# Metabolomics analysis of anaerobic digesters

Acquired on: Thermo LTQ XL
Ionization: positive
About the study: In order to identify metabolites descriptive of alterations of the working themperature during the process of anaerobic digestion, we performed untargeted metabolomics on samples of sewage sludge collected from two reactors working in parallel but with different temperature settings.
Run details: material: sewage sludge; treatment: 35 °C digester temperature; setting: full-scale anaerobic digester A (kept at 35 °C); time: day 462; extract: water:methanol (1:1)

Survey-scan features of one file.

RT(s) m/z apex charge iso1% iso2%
1126 153.089 7.3e3 - - -
1127 286.108 1.7e4 - - -
1127 98.975 1.4e4 - - -
1128 64.015 3.6e5 - - -
1128 330.336 1.0e4 - - -
1128 306.263 9.9e3 - - -
1128 168.122 7.4e3 - - -
1128 378.321 7.3e3 - - -
1129 274.273 9.9e3 - - -
1130 144.981 3.3e4 - - -
1130 213.934 1.2e4 - - -
1130 165.050 9.2e3 - - -
1130 202.018 7.5e3 - - -
1131 120.966 3.5e4 - - -
1131 463.302 2.6e4 - - -
1131 325.073 1.9e4 - - -
1131 139.991 9.2e3 - - -
1131 220.020 8.9e3 - - -
1131 267.171 7.9e3 - - -
1132 178.125 2.4e4 - - -
1132 112.895 2.3e4 - - -
1132 411.321 8.9e3 - - -
1133 200.027 1.5e4 - - -
1133 165.115 1.1e4 - - -
1133 146.099 8.7e3 - - -
1134 98.975 1.3e4 - - -
1134 372.346 7.8e3 - - -
1135 218.974 7.0e3 - - -
1136 158.988 8.9e3 - - -
1137 268.103 1.5e4 - - -
1137 158.985 1.4e4 - - -
1137 60.057 1.4e4 - - -
1137 326.067 1.2e4 - - -
1137 198.950 1.0e4 - - -
1137 524.305 8.4e3 - - -
1137 139.993 8.1e3 - - -
1137 503.376 7.3e3 - - -
1138 64.015 3.3e5 - - -
1138 118.086 1.9e4 - - -
1138 60.045 1.0e4 - - -
1138 123.093 8.9e3 - - -
1139 391.284 1.2e4 - - -
1139 200.042 8.7e3 - - -
1139 117.113 8.2e3 - - -
1140 114.892 9.0e3 - - -
1140 166.116 7.5e3 - - -
1141 286.122 1.6e4 - - -
1141 286.107 1.5e4 - - -
1141 464.306 9.9e3 - - -
1142 204.141 1.3e4 - - -
1142 164.140 9.7e3 - - -
1143 64.015 3.8e5 - - -
1143 81.987 3.5e4 - - -
1143 77.071 1.7e4 - - -
1143 183.047 1.6e4 - - -
1143 66.149 9.4e3 - - -
1143 185.021 8.6e3 - - -
1143 268.097 2.0e4 - - -
1143 146.093 1.8e4 - - -
1143 168.122 8.6e3 - - -
1143 109.076 8.4e3 - - -
1145 398.002 9.3e3 - - -
1145 141.005 7.0e3 - - -
1146 164.102 2.1e4 - - -
1146 289.113 9.1e3 - - -
1146 59.047 8.7e3 - - -
1147 181.028 3.8e5 - - -
1147 326.067 1.5e4 - - -
1147 200.018 1.0e4 - - -
1147 184.045 8.6e3 - - -
1148 165.109 2.2e5 - - -
1148 98.975 1.4e4 - - -
1149 200.025 2.0e4 - - -
1149 146.099 1.1e4 - - -
1149 219.036 7.3e3 - - -
1150 118.086 2.2e4 - - -
1150 146.093 1.2e4 - - -
1150 358.367 1.0e4 - - -
1150 193.142 8.5e3 - - -
1150 167.110 7.7e3 - - -
1150 611.354 7.3e3 - - -
1151 64.015 3.3e5 1 1 -
1153 166.114 1.6e4 - - -
1154 105.042 1.2e4 - - -
1154 503.375 8.7e3 - - -
1155 140.001 2.6e5 - - -
1155 164.106 5.9e4 - - -
1155 200.020 2.0e4 - - -
1155 200.026 1.6e4 - - -
1155 200.018 1.5e4 - - -
1155 406.202 9.1e3 - - -
1155 195.122 8.1e3 - - -
1155 202.027 7.5e3 - - -
1156 98.975 1.1e4 - - -
1156 207.159 9.9e3 - - -
1156 100.112 7.8e3 - - -
1156 199.001 7.5e3 - - -
1158 88.075 7.9e4 - - -
1158 193.143 8.7e3 - - -
1158 166.114 7.6e3 - - -
